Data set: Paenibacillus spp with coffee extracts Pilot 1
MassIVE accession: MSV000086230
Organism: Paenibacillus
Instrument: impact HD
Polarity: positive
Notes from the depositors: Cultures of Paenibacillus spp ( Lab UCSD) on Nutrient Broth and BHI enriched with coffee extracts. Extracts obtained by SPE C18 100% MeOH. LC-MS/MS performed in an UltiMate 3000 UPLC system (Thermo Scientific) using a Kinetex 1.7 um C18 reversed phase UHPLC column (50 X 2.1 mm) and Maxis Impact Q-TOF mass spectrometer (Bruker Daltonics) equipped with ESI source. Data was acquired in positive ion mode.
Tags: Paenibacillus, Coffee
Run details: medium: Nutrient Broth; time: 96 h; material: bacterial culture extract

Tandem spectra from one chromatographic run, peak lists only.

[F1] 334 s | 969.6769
peaks = {966.6079: 5.9, 967.1104: 6.6, 967.6223: 3.7, 968.1076: 1.3, 969.6761: 100.0}

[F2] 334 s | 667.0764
peaks = {89.0211: 3.7, 133.0543: 6.2, 144.0476: 5.3, 166.0631: 3.8, 177.0862: 3.7, 188.0798: 2.6, 195.0639: 7.4, 210.0940: 1.9, 623.0507: 2.0, 635.4174: 2.4, 637.3888: 10.9, 637.7244: 10.6, 638.0565: 6.5, 638.3970: 3.2, 664.4277: 10.3, 664.9292: 7.0, 665.4255: 4.2, 667.0752: 100.0}

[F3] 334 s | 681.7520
peaks = {89.0212: 3.6, 133.0547: 6.4, 144.0463: 4.3, 177.0860: 4.9, 519.2574: 3.6, 637.3890: 5.0, 637.7229: 3.4, 638.0596: 2.7, 652.0661: 15.5, 652.4004: 12.2, 652.7358: 7.4, 653.0669: 3.6, 653.3985: 2.7, 678.4177: 14.5, 678.9203: 13.6, 679.4411: 40.6, 679.9445: 24.6, 681.7519: 100.0}

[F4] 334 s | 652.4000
peaks = {89.0201: 3.7, 133.0541: 5.8, 144.0471: 2.8, 177.0867: 4.4, 608.3710: 1.7, 609.3714: 1.8, 613.3991: 1.6, 613.9086: 2.0, 620.4070: 1.9, 622.7123: 7.6, 623.0478: 9.6, 623.3820: 6.4, 623.7155: 2.2, 637.3906: 2.3, 649.4155: 28.3, 649.9139: 23.3, 650.4165: 16.6, 652.3989: 100.0}

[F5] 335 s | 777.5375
peaks = {774.5055: 1.1, 775.0073: 0.8, 777.5373: 100.0}

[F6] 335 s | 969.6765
peaks = {966.6078: 5.6, 967.1078: 6.1, 967.6592: 14.5, 968.1077: 1.5, 969.6762: 100.0}

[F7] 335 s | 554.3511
peaks = {117.0203: 1.3, 133.0542: 1.0, 228.9629: 0.9, 496.3233: 1.3, 511.3298: 0.7, 517.3354: 0.5, 525.3454: 6.7, 525.8499: 3.1, 526.3524: 0.8, 552.3385: 0.6, 554.3505: 100.0}

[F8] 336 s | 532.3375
peaks = {131.0379: 2.0, 307.0946: 2.1, 363.1608: 8.2, 419.2272: 2.8, 495.3207: 2.7, 496.3251: 46.4, 496.8271: 25.6, 497.3275: 9.8, 532.3361: 100.0}

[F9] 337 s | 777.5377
peaks = {774.5057: 0.9, 775.0070: 0.8, 777.5369: 100.0}

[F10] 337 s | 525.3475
peaks = {117.0568: 0.6, 495.3191: 0.5, 525.3467: 100.0}

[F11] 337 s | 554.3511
peaks = {117.0221: 1.4, 195.0634: 0.5, 228.9650: 0.9, 496.3194: 0.7, 517.3312: 1.0, 525.3464: 11.3, 525.8483: 6.8, 526.3499: 2.1, 552.6705: 0.8, 554.3502: 100.0}

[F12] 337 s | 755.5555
peaks = {97.0269: 7.6, 99.0437: 29.3, 115.0407: 24.5, 117.0570: 16.3, 157.0942: 100.0, 158.0965: 9.3, 175.1055: 6.9, 215.1424: 8.3, 363.1620: 13.5, 419.2272: 7.9, 475.2870: 5.0, 519.2591: 8.7, 520.2637: 8.7, 751.5122: 6.4, 752.4930: 97.6, 752.9948: 60.4, 753.4944: 39.4, 753.9932: 14.5}

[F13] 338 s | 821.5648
peaks = {295.1333: 0.5, 519.2554: 2.8, 520.2639: 1.1, 652.4004: 0.9, 791.9643: 0.5, 799.5179: 5.2, 800.5245: 1.7, 818.0109: 1.2, 818.5272: 3.9, 819.0316: 3.8, 819.4926: 1.1, 819.5417: 2.1, 820.0299: 0.8, 821.5625: 100.0}

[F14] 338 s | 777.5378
peaks = {774.5063: 0.6, 777.5373: 100.0}

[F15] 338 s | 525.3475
peaks = {524.3226: 2.3, 524.8215: 1.0, 525.3471: 100.0}

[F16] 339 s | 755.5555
peaks = {97.0262: 5.6, 99.0435: 32.8, 115.0411: 28.8, 117.0579: 10.5, 157.0941: 99.5, 158.0980: 12.5, 175.1060: 10.8, 215.1419: 5.9, 363.1601: 4.1, 751.9673: 8.4, 752.4923: 100.0, 752.9937: 78.8, 753.4977: 38.6, 753.9952: 18.7}

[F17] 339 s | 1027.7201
peaks = {1025.6655: 0.8, 1027.7183: 100.0}

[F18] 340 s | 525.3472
peaks = {524.3243: 1.3, 524.8248: 0.7, 525.3469: 100.0}

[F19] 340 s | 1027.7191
peaks = {1025.6699: 0.8, 1027.7186: 100.0}

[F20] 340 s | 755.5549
peaks = {99.0434: 21.7, 115.0413: 10.9, 117.0567: 7.8, 157.0939: 64.0, 158.0961: 5.5, 175.1068: 4.5, 215.1407: 5.9, 363.1600: 5.3, 419.2253: 4.2, 519.2593: 7.0, 723.4617: 5.0, 751.4749: 5.3, 751.5206: 6.0, 751.9628: 21.3, 752.4926: 100.0, 752.9902: 84.5, 753.4957: 37.9, 753.9957: 12.3}

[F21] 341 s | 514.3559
peaks = {117.0571: 100.0, 157.0954: 16.4, 175.1056: 28.7, 186.9704: 22.3, 228.9630: 15.4, 233.1545: 16.9, 313.1832: 26.5, 331.1980: 32.4, 363.1631: 15.8, 371.2289: 24.7, 389.2420: 68.1, 390.2492: 18.1, 429.2771: 15.4, 447.2855: 53.8, 448.2875: 19.3, 487.3166: 13.7, 496.2982: 24.4, 505.3330: 21.1}

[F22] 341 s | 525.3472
peaks = {524.3282: 1.1, 524.8358: 0.6, 525.3469: 100.0}

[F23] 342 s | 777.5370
peaks = {774.4966: 1.0, 774.9981: 0.6, 775.5176: 1.4, 777.5365: 100.0}

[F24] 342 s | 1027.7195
peaks = {1025.7013: 0.9, 1027.7183: 100.0}

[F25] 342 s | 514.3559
peaks = {80.9924: 22.2, 117.0572: 82.9, 157.0929: 33.2, 175.1074: 47.0, 186.9691: 43.2, 255.1430: 29.2, 313.1859: 52.8, 331.1959: 44.6, 363.1637: 24.8, 371.2285: 41.1, 389.2419: 100.0, 429.2749: 21.4, 447.2859: 62.5, 448.2911: 23.7, 473.3042: 53.2, 487.3195: 21.0, 496.3080: 22.8, 505.3300: 53.0}

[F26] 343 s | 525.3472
peaks = {524.3391: 2.9, 524.8392: 1.4, 525.3470: 100.0}

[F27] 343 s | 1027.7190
peaks = {1025.6993: 3.1, 1027.7189: 100.0}

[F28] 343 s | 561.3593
peaks = {525.3475: 68.7, 525.8491: 32.9, 526.3495: 11.1, 561.3589: 100.0}

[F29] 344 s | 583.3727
peaks = {117.0207: 1.1, 519.2600: 2.1, 520.2617: 0.6, 525.3460: 1.2, 525.8531: 0.7, 539.3411: 0.8, 547.3610: 1.0, 547.8589: 0.5, 554.3714: 3.1, 554.8715: 2.5, 555.3744: 1.3, 581.3702: 0.9, 583.3725: 100.0}

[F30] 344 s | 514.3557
peaks = {104.9565: 35.9, 115.0432: 25.4, 117.0568: 95.6, 175.1070: 33.7, 186.9721: 73.0, 228.9613: 26.1, 256.2458: 30.4, 268.9778: 48.1, 313.1828: 58.3, 331.1982: 40.6, 363.1607: 40.2, 389.2420: 77.5, 447.2880: 100.0, 448.2918: 23.5, 473.3029: 51.0, 473.8047: 39.9, 505.3232: 40.9, 512.4986: 32.1}

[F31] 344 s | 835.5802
peaks = {835.5797: 100.0}

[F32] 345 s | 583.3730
peaks = {117.0208: 1.3, 519.2589: 2.5, 520.2623: 0.5, 525.3480: 0.9, 546.3567: 0.6, 547.3583: 0.6, 554.3677: 6.6, 554.8708: 3.5, 555.3724: 1.6, 558.0139: 0.8, 581.3743: 1.0, 583.3726: 100.0}

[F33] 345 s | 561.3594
peaks = {524.3420: 5.1, 524.8398: 2.5, 525.3464: 53.3, 525.8475: 25.5, 526.3500: 9.2, 526.8502: 3.4, 558.3549: 2.8, 559.3624: 2.2, 561.3583: 100.0}

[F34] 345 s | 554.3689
peaks = {117.0563: 0.5, 131.0387: 0.5, 524.3385: 0.7, 525.3444: 1.8, 525.8502: 0.8, 552.6784: 0.5, 554.3687: 100.0}

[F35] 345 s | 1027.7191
peaks = {1025.7002: 22.5, 1027.7190: 100.0}

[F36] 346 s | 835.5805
peaks = {835.5803: 100.0}

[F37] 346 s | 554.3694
peaks = {117.0573: 0.5, 554.3692: 100.0}

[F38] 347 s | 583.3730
peaks = {519.2568: 2.0, 542.3201: 1.4, 546.3511: 1.7, 554.3688: 29.9, 554.8707: 14.0, 555.3755: 3.3, 581.3680: 1.3, 583.3724: 100.0}

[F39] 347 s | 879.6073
peaks = {857.5583: 2.6, 858.5661: 1.5, 877.0754: 0.6, 879.6068: 100.0}

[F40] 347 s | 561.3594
peaks = {131.0384: 1.8, 429.2753: 1.6, 519.2552: 2.2, 524.3376: 16.9, 524.8392: 6.6, 525.3469: 39.0, 525.8492: 24.5, 526.3516: 6.7, 526.8536: 3.1, 558.0117: 1.9, 558.3488: 2.9, 558.6835: 3.8, 559.3608: 17.4, 561.3592: 100.0}

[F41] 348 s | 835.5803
peaks = {835.5802: 100.0}

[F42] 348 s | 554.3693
peaks = {552.6760: 0.5, 554.3690: 100.0}

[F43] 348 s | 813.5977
peaks = {81.0296: 4.4, 99.0433: 29.6, 115.0410: 18.8, 117.0570: 12.0, 157.0943: 100.0, 158.0974: 14.6, 175.1062: 9.5, 215.1421: 6.7, 233.1531: 4.6, 773.5007: 4.4, 781.5162: 6.3, 810.5202: 5.0, 810.5662: 5.9, 811.0212: 7.2}

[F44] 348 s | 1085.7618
peaks = {117.0564: 0.5, 1083.7146: 1.0, 1085.7610: 100.0}

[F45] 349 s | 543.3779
peaks = {115.0401: 16.4, 117.0568: 100.0, 175.1067: 60.5, 228.9634: 15.3, 233.1557: 24.4, 255.1375: 16.6, 313.1836: 22.6, 331.1983: 26.2, 371.2300: 22.4, 389.2403: 50.9, 429.2754: 21.3, 447.2873: 54.6, 487.3205: 17.8, 502.3214: 21.3, 502.8232: 24.1, 503.3201: 15.7, 505.3320: 39.1, 525.3276: 16.4}

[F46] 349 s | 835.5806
peaks = {835.5803: 100.0}

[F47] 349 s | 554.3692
peaks = {553.3478: 1.1, 553.8488: 0.6, 554.3690: 100.0}

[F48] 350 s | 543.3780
peaks = {115.0414: 21.7, 117.0566: 100.0, 175.1061: 60.7, 228.9632: 40.6, 233.1556: 36.1, 255.1410: 25.4, 313.1868: 29.2, 331.1965: 41.1, 371.2297: 33.8, 389.2401: 80.2, 390.2432: 21.0, 429.2744: 28.7, 447.2867: 58.6, 487.3223: 32.9, 502.3302: 28.8, 502.8221: 23.5, 503.3253: 26.3, 505.3328: 37.5}

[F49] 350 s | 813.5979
peaks = {99.0435: 30.6, 101.0605: 4.5, 115.0408: 21.3, 117.0570: 16.8, 157.0942: 100.0, 158.0969: 17.0, 175.1083: 7.8, 215.1435: 10.3, 519.2557: 5.2, 554.3729: 4.9, 773.4993: 8.7, 774.0043: 5.1, 781.5116: 4.6, 782.0143: 6.6, 809.5648: 4.3, 810.5426: 28.8, 811.0291: 26.2, 811.5532: 15.4}

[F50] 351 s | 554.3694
peaks = {553.3561: 1.5, 553.8601: 0.7, 554.3692: 100.0}

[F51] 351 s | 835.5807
peaks = {833.5604: 1.2, 835.5800: 100.0}

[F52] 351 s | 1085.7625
peaks = {1083.7444: 1.8, 1085.7615: 100.0}

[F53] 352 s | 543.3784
peaks = {115.0411: 24.0, 117.0574: 89.5, 175.1066: 60.3, 228.9635: 45.1, 233.1530: 24.0, 255.1365: 29.9, 313.1848: 37.0, 331.1949: 48.3, 389.2442: 79.0, 390.2465: 19.8, 429.2764: 29.8, 447.2849: 81.9, 448.2877: 26.8, 487.3178: 18.1, 502.3277: 100.0, 502.8281: 58.8, 503.3301: 25.8, 505.3294: 64.0}

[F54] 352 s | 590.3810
peaks = {554.3689: 91.2, 554.8705: 47.7, 555.3719: 15.5, 590.3802: 100.0}

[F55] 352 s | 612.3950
peaks = {117.0209: 1.3, 228.9632: 1.5, 554.3677: 2.2, 554.8734: 0.9, 568.3698: 0.8, 568.8693: 1.2, 569.3688: 0.6, 576.3826: 1.0, 583.3906: 4.3, 583.8927: 2.5, 584.3918: 1.1, 592.3727: 0.5, 610.3912: 0.9, 612.3942: 100.0}

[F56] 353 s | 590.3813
peaks = {554.3690: 81.6, 554.8710: 45.0, 555.3726: 14.6, 555.8738: 3.6, 590.3806: 100.0}

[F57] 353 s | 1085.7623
peaks = {1083.7433: 5.3, 1085.7617: 100.0}

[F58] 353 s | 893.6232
peaks = {893.6224: 100.0}

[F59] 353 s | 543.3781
peaks = {117.0578: 54.3, 157.0956: 16.7, 175.1066: 20.7, 228.9615: 54.9, 255.1384: 12.5, 313.1862: 19.7, 331.1971: 20.9, 389.2389: 44.9, 429.2759: 21.9, 447.2853: 55.7, 458.2976: 29.3, 502.3251: 100.0, 502.8265: 92.5, 503.3301: 35.5, 504.3148: 11.9, 505.3296: 29.6, 506.3291: 13.5, 541.3566: 13.3}

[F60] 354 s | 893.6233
peaks = {893.6229: 100.0}
